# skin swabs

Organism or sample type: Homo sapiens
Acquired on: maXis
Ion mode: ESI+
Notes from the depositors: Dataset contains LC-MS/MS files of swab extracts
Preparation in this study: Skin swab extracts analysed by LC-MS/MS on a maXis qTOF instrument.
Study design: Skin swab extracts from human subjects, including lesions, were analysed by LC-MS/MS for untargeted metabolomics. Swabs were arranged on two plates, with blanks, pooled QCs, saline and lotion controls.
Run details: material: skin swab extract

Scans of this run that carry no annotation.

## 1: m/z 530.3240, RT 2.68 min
peak_mz = { 530.3209, 292.1742, 248.1472, 204.1204, 336.2003, 486.2898, 380.2286, 502.3235, 249.1537, 337.2092, 205.1238, 381.2314, 468.2835, 116.0648, 177.1018, 408.2162, 264.1861, 369.1666, 458.2835, 129.0986, 114.0523, 490.2444, 357.1353, 424.2596, 471.2119, 245.1222, 169.1330, 133.0932, 496.2458, 229.1145, 500.3076, 415.1631, 230.1403, 514.2537, 497.2827, 463.2156 };
I = { 1000, 471, 408, 329, 312, 309, 189, 187, 116, 113, 111, 90, 87, 84, 81, 78, 72, 69, 68, 67, 67, 64, 63, 63, 63, 61, 59, 57, 57, 55, 55, 53, 53, 52, 51, 51 };

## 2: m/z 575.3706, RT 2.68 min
peak_mz = { 530.3201, 531.3266, 292.1749, 336.2025, 248.1499, 502.3172, 380.2213, 204.1221, 512.3122, 264.1806, 160.0954, 502.2482, 532.3354, 493.9615, 249.1506, 493.9908, 425.2531, 537.5122, 385.7097, 468.2785, 87.0443, 393.2331, 84.0464, 239.1259, 278.1569, 132.9859, 183.1028, 501.2665, 513.1428, 308.1929, 343.1680, 540.2979, 337.2017, 575.3701, 563.2996, 257.9703 };
I = { 1000, 494, 439, 367, 293, 198, 165, 157, 156, 118, 116, 103, 86, 71, 61, 61, 59, 59, 58, 58, 58, 56, 51, 51, 51, 50, 49, 49, 49, 43, 43, 43, 42, 41, 41, 40 };

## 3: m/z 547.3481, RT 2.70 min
peak_mz = { 530.3168, 531.3187, 248.1492, 336.2023, 204.1224, 292.1760, 380.2256, 160.0963, 502.3222, 306.1938, 500.3036, 532.3209, 424.2562, 264.1799, 337.2040, 262.1693, 249.1559, 501.3069, 468.2781, 220.1551, 350.2200, 352.2351, 512.3047, 425.2630, 381.2257, 533.3150, 293.1810 };
I = { 1000, 277, 211, 171, 163, 150, 130, 61, 57, 53, 52, 50, 49, 43, 39, 36, 33, 31, 30, 30, 30, 29, 28, 25, 23, 23, 22 };

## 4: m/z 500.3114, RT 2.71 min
peak_mz = { 262.1636, 486.2865, 500.3134, 350.2177, 306.1884, 497.2387, 498.2401, 459.2694, 207.1243, 488.4741, 218.1413, 482.3130, 293.1469, 412.2141, 417.1139, 157.0451, 87.0556, 353.2122, 133.0921, 184.1171, 360.6616, 262.8047, 263.1737, 422.1845, 129.0991, 140.0678, 183.0764, 248.1425, 299.1779, 436.2758, 222.0442, 230.0465, 363.1685, 435.1061, 439.2278, 421.1939 };
I = { 1000, 784, 406, 338, 335, 306, 208, 163, 156, 150, 122, 115, 107, 105, 105, 104, 101, 97, 96, 95, 92, 84, 84, 83, 81, 80, 79, 79, 77, 71, 69, 69, 69, 68, 68, 67 };

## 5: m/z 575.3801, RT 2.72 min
peak_mz = { 530.3147, 560.3330, 292.1759, 336.2049, 380.2229, 531.3135, 248.1466, 204.1239, 337.2008, 234.1316, 381.2238, 278.1599, 160.0962, 561.3279, 515.7855, 575.3723, 374.8770, 558.3179, 366.2091, 322.1938, 454.2627, 502.3267, 205.1275, 530.4037, 502.3533, 219.1058, 157.0813, 308.2059, 139.0765, 172.0961, 428.8926, 216.1191, 504.3348, 143.0927, 554.3178, 281.0281 };
I = { 1000, 337, 176, 167, 159, 155, 121, 113, 89, 84, 68, 67, 62, 57, 55, 54, 52, 49, 46, 46, 45, 45, 44, 44, 41, 41, 40, 38, 35, 35, 35, 34, 34, 33, 32, 32 };

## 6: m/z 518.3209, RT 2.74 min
peak_mz = { 518.3196, 500.3020, 473.2587, 501.3079, 262.1594, 502.3150, 386.0273, 502.2728, 195.0752, 503.2892, 271.1471, 510.9299, 458.2946, 433.0132, 456.2339, 103.0423, 425.1241, 396.2268, 503.3161, 515.2472, 309.1214, 84.0365, 312.0250, 475.3084, 365.1183, 470.2598, 403.2291, 453.2729, 499.2527, 371.2352, 360.0164, 427.2015, 474.2591, 437.2262, 81.0724, 503.5864 };
I = { 1000, 516, 339, 262, 130, 104, 97, 94, 92, 90, 90, 90, 89, 86, 84, 73, 73, 68, 67, 67, 63, 61, 60, 56, 53, 53, 52, 52, 52, 50, 47, 41, 40, 38, 26, 23 };

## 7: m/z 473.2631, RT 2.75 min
peak_mz = { 459.2822, 454.3481, 133.0855, 276.1861, 462.2925, 226.1217, 228.1726, 414.4484, 183.0951, 282.1655, 424.0773, 409.2739, 103.0379, 459.5241, 235.1093, 428.2643, 177.1087, 185.1638, 239.0692, 323.1743, 227.1701, 218.1363, 453.2718, 219.1262, 427.7295, 460.2754, 453.3468, 455.3513, 217.0962, 269.9975, 213.1466, 189.0914, 383.1813, 263.1614, 294.9510, 451.9363 };
I = { 1000, 931, 846, 583, 498, 386, 355, 355, 347, 344, 332, 328, 324, 301, 297, 293, 286, 278, 278, 278, 270, 259, 255, 247, 235, 235, 224, 224, 220, 208, 205, 201, 197, 185, 182, 182 };

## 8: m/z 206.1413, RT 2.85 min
peak_mz = { 206.1381, 170.1163 };
I = { 1000, 443 };

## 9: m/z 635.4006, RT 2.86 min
peak_mz = { 618.3667, 619.3701, 292.1751, 380.2260, 336.2000, 424.2540, 248.1488, 588.3535, 204.1200, 468.2806, 590.3700, 220.1549, 394.2432, 620.3781, 350.2155, 306.1920, 381.2292, 589.3581, 293.1801, 264.1791, 425.2528, 337.1996, 591.3751, 600.3553, 438.2683, 352.2289, 262.1663 };
I = { 1000, 316, 231, 178, 169, 149, 132, 127, 111, 82, 67, 53, 51, 49, 47, 45, 43, 40, 37, 35, 34, 28, 27, 25, 24, 22, 21 };

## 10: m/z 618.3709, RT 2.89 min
peak_mz = { 618.3694, 380.2242, 540.0134, 292.1765, 602.3321, 519.9992, 424.2569, 267.9436, 616.2513, 349.9720, 574.3458, 269.8321, 245.9337, 266.9352, 83.0516, 331.9571, 443.2648, 116.0728, 457.9789, 468.3010, 225.9403, 581.8383, 334.9258, 544.0513, 287.9457, 293.1788, 185.0955, 291.9347, 86.0982, 306.1962, 603.3682, 336.1991, 351.9561, 393.9692, 133.0843, 230.0955 };
I = { 1000, 621, 390, 240, 224, 221, 219, 217, 215, 199, 194, 187, 182, 178, 176, 173, 166, 162, 162, 158, 157, 157, 148, 144, 141, 141, 139, 139, 137, 137, 137, 135, 133, 133, 132, 130 };

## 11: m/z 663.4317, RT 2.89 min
peak_mz = { 622.0398, 618.3712, 336.2115, 248.1487, 568.9165, 622.0872, 424.2575, 590.3863, 367.2130, 337.2196, 309.9518, 583.2851, 619.3858, 380.2277, 571.0012, 288.9334, 292.1745, 159.1230, 249.9268, 585.3019, 648.3817, 381.2222, 601.1522, 370.1870, 639.3209, 213.0955, 254.1178, 151.0760, 327.0290, 646.3691, 311.1693, 195.1194, 248.9103, 475.0046, 527.2607, 167.0879 };
I = { 1000, 418, 347, 229, 193, 178, 168, 143, 136, 135, 130, 129, 129, 127, 126, 123, 123, 122, 120, 120, 120, 117, 114, 104, 104, 103, 103, 101, 101, 101, 100, 98, 98, 98, 97, 96 };

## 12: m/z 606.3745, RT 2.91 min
peak_mz = { 606.3659, 588.3586, 103.0380, 408.9886, 274.9324, 322.9322, 99.0486, 369.2046, 219.1243, 389.2295, 210.1167, 589.3565, 221.1428, 248.1534, 527.3228, 305.1543, 92.0617, 178.1327, 235.0797, 394.2448, 562.3325, 493.9391, 452.1572, 341.2090, 561.3032, 464.8770, 483.2200, 370.1473, 514.2927, 348.2007, 603.0684, 397.0805, 599.4731, 567.7476, 571.3256, 587.3000 };
I = { 1000, 199, 130, 92, 89, 83, 78, 77, 75, 73, 70, 70, 66, 64, 63, 62, 61, 61, 60, 60, 60, 57, 55, 54, 51, 48, 46, 45, 44, 43, 43, 42, 42, 40, 40, 40 };

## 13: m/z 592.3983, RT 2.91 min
peak_mz = { 89.0632, 235.1180, 325.2052, 590.2220, 576.2753, 103.0421, 417.2012, 207.1410, 159.0787, 253.1255, 575.2930, 97.0639, 429.2008, 228.1503, 574.3431, 131.0670, 196.0882, 345.1932, 267.1733, 519.3160, 160.0766, 313.0493, 323.9496, 572.3312, 580.6201, 191.1129, 534.6663, 184.0125, 363.1543, 337.2086, 549.2479, 281.1444, 371.6875, 557.3168, 378.0054, 133.0939 };
I = { 1000, 950, 895, 815, 673, 593, 593, 587, 562, 562, 562, 543, 525, 494, 457, 451, 438, 438, 432, 426, 420, 420, 413, 413, 413, 395, 383, 377, 364, 352, 346, 340, 340, 333, 327, 315 };

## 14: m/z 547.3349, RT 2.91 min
peak_mz = { 547.3412, 486.9380, 265.1690, 514.3102, 542.3151, 117.0536, 208.1103, 131.0332, 221.1615, 527.2922, 170.0981, 435.1399, 517.9882, 133.0844, 439.9760, 528.2828, 197.0141, 221.1367, 330.0232, 545.2837, 531.3082, 177.1218, 224.1086, 407.9588, 328.0260, 339.2201, 527.3644, 336.2024, 490.1731, 249.1405, 238.1361, 329.9104, 269.0288, 265.1395, 305.0164, 353.2396 };
I = { 1000, 790, 710, 631, 553, 540, 533, 520, 520, 506, 500, 493, 493, 441, 441, 421, 401, 395, 395, 368, 355, 342, 342, 342, 335, 322, 322, 316, 309, 303, 290, 283, 276, 270, 270, 257 };

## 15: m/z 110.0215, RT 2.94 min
peak_mz = { 110.0190, 89.5048 };
I = { 1000, 249 };

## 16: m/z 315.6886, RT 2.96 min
peak_mz = { 89.0593, 133.0841, 293.1436, 221.1381, 149.0595, 213.0564, 307.6758, 177.1142, 199.0960, 233.1275, 224.0995, 278.1021, 299.1187, 307.1681 };
I = { 1000, 641, 583, 448, 331, 288, 273, 258, 221, 212, 187, 166, 135, 64 };

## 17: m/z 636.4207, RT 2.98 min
peak_mz = { 636.4209, 486.0594, 633.5049, 313.2030, 359.2446, 467.1251, 634.3834, 387.1715, 133.0846, 235.1720, 444.1136, 207.1213, 554.9562, 567.2777, 314.1734, 443.2657, 349.2065, 326.7669, 292.1553, 368.0638, 277.1322, 445.9399, 429.1747, 345.0915, 435.2310, 619.3087, 302.7359, 349.0575, 576.1597, 390.9726, 528.3199, 591.3542, 612.6226, 579.9726, 592.3599, 385.7156 };
I = { 1000, 143, 143, 132, 131, 117, 113, 101, 97, 94, 93, 90, 90, 90, 89, 89, 86, 84, 82, 81, 78, 78, 77, 76, 72, 72, 68, 68, 68, 66, 66, 66, 65, 62, 61, 58 };

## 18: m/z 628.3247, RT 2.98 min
peak_mz = { 628.3214, 569.3167, 599.7513, 570.3221, 586.1603, 185.1647, 377.1632, 444.6945, 440.2848, 363.1666, 508.6953, 237.1194, 586.0644, 95.0848, 103.0410, 252.1205, 233.1539, 349.9776, 310.7232, 626.4399, 237.1476, 590.9037, 625.3767, 432.9458, 620.3832, 626.0291, 571.3282, 478.2332, 225.1499, 289.2113, 561.5166, 339.2292, 451.1800, 610.3256, 324.0868, 483.1095 };
I = { 1000, 309, 129, 103, 90, 85, 81, 78, 75, 69, 69, 68, 68, 65, 62, 62, 58, 58, 57, 57, 55, 54, 54, 52, 51, 51, 50, 48, 47, 47, 47, 46, 41, 41, 40, 40 };

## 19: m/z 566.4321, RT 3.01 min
peak_mz = { 566.4266, 549.4218, 564.3499, 548.4083, 323.2627, 181.0996, 416.9671, 294.8253, 406.8411, 355.0792, 229.1610, 308.1963, 563.3747, 322.2456, 214.1143, 323.2341, 343.8677, 454.3539, 463.2658, 484.2955, 517.7686, 519.3130, 549.5798, 183.1504, 209.1604, 228.1571, 551.1315, 355.1210, 487.0432, 523.1859, 564.2556, 502.1146, 89.0601, 409.1405, 550.4289, 333.1326 };
I = { 1000, 198, 118, 117, 110, 106, 104, 102, 96, 93, 85, 85, 79, 75, 71, 71, 71, 71, 69, 69, 69, 67, 67, 65, 63, 62, 61, 60, 60, 58, 56, 54, 47, 41, 40, 39 };

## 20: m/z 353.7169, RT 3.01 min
peak_mz = { 133.0861, 292.1782, 89.0590, 220.1528, 308.2060, 264.1866, 336.2041, 283.1673, 204.1246, 213.1262, 338.2133, 232.1548, 338.2520, 286.9585, 196.1308, 309.1022, 347.1841, 164.9234, 309.6894, 235.0471, 158.0945, 263.0642, 193.0494, 163.8346, 246.1677, 291.1657, 352.1518, 221.1643, 156.0996, 161.0139, 160.1055, 265.1867, 230.1327, 274.1652, 225.2603, 293.1741 };
I = { 1000, 669, 602, 577, 541, 538, 491, 484, 431, 420, 399, 391, 384, 381, 363, 363, 363, 345, 331, 310, 299, 299, 295, 292, 292, 288, 271, 267, 260, 253, 242, 242, 238, 238, 235, 217 };

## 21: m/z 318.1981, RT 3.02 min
peak_mz = { 89.0596, 133.0871, 102.0692, 177.1152, 134.0900, 303.0283, 208.1675, 196.1222, 223.0891, 199.1204, 193.0609, 203.1213, 310.1973, 316.1927, 178.1197, 193.0138, 252.2020, 205.1259, 234.0148, 207.0957, 291.0828, 292.8136, 137.8966 };
I = { 1000, 970, 562, 410, 397, 314, 275, 234, 226, 223, 207, 207, 198, 198, 190, 179, 171, 168, 165, 102, 102, 99, 58 };

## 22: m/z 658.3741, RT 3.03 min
peak_mz = { 658.3732, 656.4208, 655.4216, 182.0932, 557.3876, 415.1498, 150.0692, 91.0586, 283.0374, 229.0638, 206.1366, 285.0138, 109.0652, 370.0404, 575.3048, 316.1259, 654.4263, 301.1736, 261.1630, 505.0435, 625.9728, 252.8381, 542.2951, 422.1591, 201.1252, 493.0192, 638.3912, 431.1231, 656.3541, 654.3978, 643.0729, 400.2119, 465.1662, 500.8602, 621.3719, 596.3121 };
I = { 1000, 95, 67, 65, 65, 63, 62, 61, 60, 56, 56, 52, 44, 42, 41, 41, 40, 39, 38, 38, 37, 36, 35, 35, 34, 32, 32, 31, 29, 29, 27, 27, 23, 22, 22, 21 };

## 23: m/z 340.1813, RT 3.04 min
peak_mz = { 133.0840, 292.1342, 307.1953, 215.0977, 185.1482, 105.0777, 125.0925, 187.1006, 113.0946, 134.0902, 306.1983, 155.1001, 295.2239, 225.0848, 317.9072 };
I = { 1000, 669, 644, 563, 512, 500, 494, 469, 456, 456, 456, 425, 381, 363, 312 };

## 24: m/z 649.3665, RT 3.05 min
peak_mz = { 649.3714, 635.3865, 89.0604, 367.2065, 103.0414, 133.0934, 223.1607, 364.8177, 323.1614, 646.6081, 177.1112, 239.1658, 450.2487, 413.9419, 636.0461, 411.2257, 147.0646, 397.2328, 235.1278, 461.5371, 601.4116, 149.0970, 630.3307, 559.1267, 219.1258, 254.9147, 364.3029, 590.3689, 279.1576, 309.1938, 408.2501, 647.2715, 539.3743, 383.2121, 412.2057, 633.3461 };
I = { 1000, 579, 347, 299, 230, 210, 209, 196, 173, 166, 158, 157, 157, 153, 152, 150, 148, 145, 144, 135, 135, 132, 132, 127, 124, 119, 117, 117, 116, 116, 116, 116, 113, 111, 111, 109 };

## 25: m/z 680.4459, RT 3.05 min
peak_mz = { 680.4442, 677.5834, 594.2164, 331.0853, 395.2478, 169.0841, 216.9392, 133.0831, 241.1606, 635.3812, 229.1519, 265.9704, 245.0703, 553.0623, 678.3832, 403.1713, 664.3477, 202.1316, 184.0887, 227.1398, 422.2489, 599.2363, 310.2202, 350.1961, 678.3215, 334.1911, 640.9439, 408.7664, 533.2332, 677.1216, 586.3426, 229.0682, 459.2113, 678.4302, 643.8552, 662.4622 };
I = { 1000, 229, 189, 183, 155, 150, 145, 143, 138, 138, 134, 134, 132, 129, 129, 123, 122, 120, 113, 113, 113, 108, 106, 101, 99, 95, 95, 85, 85, 81, 76, 71, 65, 62, 56, 46 };

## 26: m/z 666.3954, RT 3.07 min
peak_mz = { 622.0267, 666.3900, 103.0375, 133.0866, 623.0470, 177.1161, 649.3787, 664.4165, 486.7965, 89.0615, 233.1358, 169.0885, 191.0961, 619.3560, 193.0945, 93.0711, 147.1045, 279.1553, 294.2316, 309.2033, 226.9156, 175.0771, 659.9810, 650.3658, 441.2782, 225.9328, 475.6674, 663.0739, 393.9749, 548.3580, 646.3990, 101.0597, 327.8814, 499.6936, 558.0165, 617.3969 };
I = { 1000, 940, 144, 136, 122, 116, 97, 80, 69, 68, 63, 57, 53, 53, 52, 49, 49, 49, 49, 49, 48, 48, 47, 47, 46, 46, 45, 45, 44, 44, 44, 43, 43, 42, 42, 42 };

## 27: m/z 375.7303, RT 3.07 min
peak_mz = { 336.2011, 89.0608, 292.1754, 125.0719, 160.0970, 350.2225, 248.1659, 307.1707, 131.0701, 101.0609, 264.1780, 327.2051, 353.2468, 218.1504, 134.0877, 221.0750, 339.1414, 116.0726, 133.0864, 180.1093, 288.1763, 318.1904, 293.1729, 133.1059, 315.1445, 177.1119, 220.1443, 142.0854, 345.6926, 80.9538, 339.0987, 187.1165, 240.1466 };
I = { 1000, 614, 511, 489, 464, 436, 433, 357, 348, 329, 288, 288, 273, 270, 263, 263, 263, 257, 254, 254, 251, 245, 238, 232, 232, 229, 226, 216, 210, 207, 185, 179, 179 };

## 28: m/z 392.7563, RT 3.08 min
peak_mz = { 376.2245, 292.1715, 359.1831, 315.1630, 359.6893, 376.7286, 204.1196, 375.7195, 391.2184, 336.1957, 380.2403, 177.1118, 117.0935, 337.2072, 277.0996, 251.0817, 300.1955, 133.0861, 381.2256, 230.1472, 244.1532, 372.2077, 189.0361, 383.1848, 359.2149, 248.1349, 372.6961, 192.8531, 283.1749, 217.0602, 382.9834, 387.2239, 196.0869, 197.0803, 262.0601, 284.1323 };
I = { 1000, 815, 708, 666, 649, 562, 503, 480, 480, 468, 425, 406, 367, 341, 338, 331, 331, 328, 325, 318, 305, 302, 292, 279, 253, 237, 237, 234, 221, 214, 214, 208, 198, 198, 192, 192 };

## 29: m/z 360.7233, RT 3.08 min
peak_mz = { 359.1833, 89.0602, 133.0854, 177.1119, 351.2002, 351.7009, 166.0909, 188.1001, 254.1380, 221.1339, 265.1652, 301.1550, 276.1555, 210.1151, 266.1504, 329.6928, 90.0628, 203.1374, 240.1100, 352.7230, 135.0444, 233.1322, 298.1620, 309.2000, 327.1515, 262.1675, 327.2032, 111.0441, 232.1304, 229.1194, 306.1595, 320.9573, 347.1772 };
I = { 1000, 642, 474, 411, 408, 382, 271, 232, 199, 151, 141, 131, 127, 119, 107, 104, 101, 96, 95, 95, 91, 91, 91, 91, 91, 90, 90, 89, 89, 87, 86, 85, 85 };

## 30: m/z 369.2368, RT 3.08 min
peak_mz = { 367.1714, 89.0608, 133.0881, 309.1933, 349.1786, 226.0846, 212.0719, 367.6748, 305.1785, 253.1595, 351.1347, 186.1116, 306.1945, 131.0739, 349.9356, 111.0423, 348.0079, 361.2254, 277.1403, 317.1396, 262.1490, 177.1093, 331.1578, 351.2051, 194.9843, 244.2023, 205.0990, 327.0153, 175.0882, 263.1462, 166.9766 };
I = { 1000, 974, 882, 876, 869, 758, 614, 601, 595, 588, 556, 549, 542, 536, 516, 484, 464, 444, 399, 386, 373, 359, 353, 340, 327, 314, 288, 281, 274, 268, 248 };

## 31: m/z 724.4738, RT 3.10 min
peak_mz = { 724.4682, 679.4235, 133.0819, 301.9783, 214.1198, 131.0709, 222.1378, 89.0624, 407.1724, 228.1209, 664.4746, 177.1086, 294.1101, 445.2060, 452.9056, 240.9998, 471.2586, 681.4287, 170.1006, 178.1138, 459.0641, 707.3270, 423.1194, 134.0917, 265.1600, 544.1215, 669.3856, 256.8136, 379.1829, 141.0931, 722.4897, 430.2566, 589.1241, 617.0757, 465.1872, 327.1387 };
I = { 1000, 90, 80, 80, 70, 67, 66, 65, 65, 62, 62, 57, 57, 57, 57, 56, 56, 56, 53, 53, 52, 52, 51, 49, 49, 49, 48, 47, 47, 46, 46, 45, 45, 43, 42, 41 };

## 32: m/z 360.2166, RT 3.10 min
peak_mz = { 351.2021, 341.2172, 133.0847, 177.1120, 351.6964, 218.1013, 235.1584, 276.1642, 340.7048, 216.0828, 221.1368, 295.1721, 221.1768, 343.1480, 333.0887, 204.1398, 279.1553, 173.0797, 221.0544, 287.8545, 265.1605, 354.2367, 181.0874, 347.1365, 341.0776, 204.0906 };
I = { 1000, 496, 463, 452, 427, 408, 379, 375, 346, 291, 291, 291, 283, 257, 246, 232, 221, 217, 210, 206, 198, 198, 191, 180, 173, 143 };

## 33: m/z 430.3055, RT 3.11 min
peak_mz = { 413.2710, 103.0769, 413.2124, 263.1832, 414.2769, 147.1024, 420.2435, 283.1676, 205.1404, 359.1878, 134.1007, 221.1351, 167.0694, 274.1474, 413.0068, 415.4996, 355.2292, 249.1784, 383.1673, 332.1721, 338.2305, 133.0869, 174.0988, 211.0645, 245.0659, 89.0571, 231.0460, 207.1033, 220.1564, 428.1813, 177.1086, 415.2890, 131.0977, 275.1319, 412.2750, 415.1685 };
I = { 1000, 164, 116, 112, 111, 109, 103, 102, 91, 90, 89, 85, 84, 81, 78, 76, 73, 70, 69, 68, 67, 63, 62, 61, 61, 59, 58, 57, 57, 57, 55, 55, 54, 54, 54, 53 };

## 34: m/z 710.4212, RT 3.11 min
peak_mz = { 710.4134, 693.3788, 103.0392, 133.0855, 694.3831, 191.0868, 175.0947, 177.1113, 265.1590, 115.0923, 294.1886, 239.0766, 235.1132, 161.1144, 691.2632, 708.4239, 707.8107, 297.1923, 403.1286, 425.2486, 615.1596, 695.3901, 463.1423, 206.1419, 366.2189, 693.4771, 89.0635, 673.0314, 147.1015, 104.0425, 134.0898, 708.3730, 666.3490, 707.3062, 131.0672, 387.1421 };
I = { 1000, 101, 73, 33, 28, 26, 23, 20, 18, 16, 14, 14, 14, 14, 12, 12, 11, 11, 11, 11, 11, 10, 10, 10, 10, 10, 10, 10, 10, 10, 9, 9, 9, 9, 9, 9 };

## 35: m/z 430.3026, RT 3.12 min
peak_mz = { 430.2967, 413.2722, 338.6704, 307.2184, 415.2767, 205.1437, 209.1356, 396.2516, 103.0770, 191.1227, 86.1000, 391.1053, 426.2602, 147.1014, 266.0408, 128.0716, 99.0405, 253.1877, 380.2271, 347.1784, 249.0491, 337.2140, 420.2636, 414.2776, 177.1160, 220.1575, 381.2257, 188.0706, 308.9908, 202.0836, 295.1074, 196.1313, 189.1068, 355.1955, 415.2481, 398.2497 };
I = { 1000, 945, 330, 304, 294, 259, 259, 247, 245, 240, 219, 219, 207, 202, 190, 188, 183, 178, 178, 176, 173, 166, 164, 159, 157, 154, 154, 152, 150, 147, 138, 135, 128, 124, 124, 121 };

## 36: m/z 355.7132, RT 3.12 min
peak_mz = { 339.2406, 133.0895, 235.1203, 87.0446, 260.0674, 309.1927, 267.1730, 327.2030, 318.1162, 191.0990, 89.0637, 102.0525, 191.0377, 324.6995, 128.1139, 177.1214, 216.1192, 202.8916, 234.1048, 354.1741, 221.1001, 219.1625, 321.1276, 213.1293, 161.1152, 203.1284, 269.0467, 277.1598, 324.1396, 265.1684, 345.3757, 316.1664, 147.0607, 197.1275, 179.1280, 257.0993 };
I = { 1000, 776, 620, 506, 468, 405, 380, 371, 363, 359, 354, 350, 350, 316, 312, 312, 308, 304, 304, 304, 291, 279, 274, 270, 266, 257, 253, 253, 236, 232, 224, 215, 207, 207, 203, 181 };

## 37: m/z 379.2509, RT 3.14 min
peak_mz = { 133.0872, 362.2207, 89.0605, 177.1124, 362.7289, 221.1374, 166.0909, 371.2355, 370.7374, 188.1024, 351.2051, 130.0896, 199.1249, 134.0881, 195.1194, 309.1894, 363.2222, 203.1209, 267.1830, 373.2406, 233.0680, 295.6931, 221.2105, 254.1418, 117.0993, 239.1452, 200.1366, 135.1018 };
I = { 1000, 911, 481, 379, 334, 207, 146, 146, 103, 96, 92, 81, 78, 77, 72, 68, 68, 55, 55, 52, 51, 50, 48, 48, 47, 46, 45, 42 };

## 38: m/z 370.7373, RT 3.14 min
peak_mz = { 133.0872, 177.1138, 89.0607, 221.1408, 362.7256, 199.1282, 265.1620, 362.2235, 131.0720, 363.2294, 130.0854, 90.0636, 103.0416, 353.2165, 102.0716, 195.1290, 239.1497, 151.1079, 155.0923, 331.1652, 288.8941, 369.1970, 308.1940, 222.1403, 317.1348, 117.0584, 156.1087, 217.1037, 370.7415, 363.7361, 243.1608, 329.1781, 124.0807, 316.8004, 340.2018, 223.1579 };
I = { 1000, 972, 673, 453, 337, 335, 309, 301, 153, 137, 134, 128, 109, 102, 97, 94, 89, 85, 75, 71, 66, 66, 64, 62, 62, 62, 61, 61, 60, 59, 58, 57, 55, 55, 55, 54 };

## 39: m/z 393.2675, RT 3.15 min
peak_mz = { 133.0878, 177.1127, 175.0969, 233.0688, 265.1668, 203.9726, 384.7379, 329.1797, 350.2158, 327.2019, 243.1192, 347.2009, 262.1692, 134.0853, 211.0946, 240.1681, 353.2068, 368.1455, 261.1588, 348.1834, 223.0259, 348.0402, 112.0803, 355.1580, 391.2784, 307.1299, 310.2114 };
I = { 1000, 967, 408, 342, 315, 300, 297, 294, 252, 240, 231, 228, 225, 222, 222, 219, 213, 213, 207, 201, 189, 186, 183, 180, 177, 174, 141 };

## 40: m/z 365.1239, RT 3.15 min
peak_mz = { 365.1197, 133.0853, 151.0666, 89.0599, 134.0892, 89.0835, 80.0566, 358.1871, 287.1629, 238.1156, 214.1451, 177.1084, 323.1869, 179.1130, 276.1566, 320.2065, 220.1214, 239.0774, 229.0911, 261.1509, 250.1664, 167.9700, 203.1010, 285.1090, 233.2397, 261.1200, 227.1419, 195.0929, 360.2072, 178.1203 };
I = { 1000, 106, 98, 90, 53, 51, 45, 42, 39, 38, 37, 36, 35, 34, 33, 33, 33, 32, 30, 30, 29, 27, 26, 26, 24, 24, 23, 22, 20, 17 };
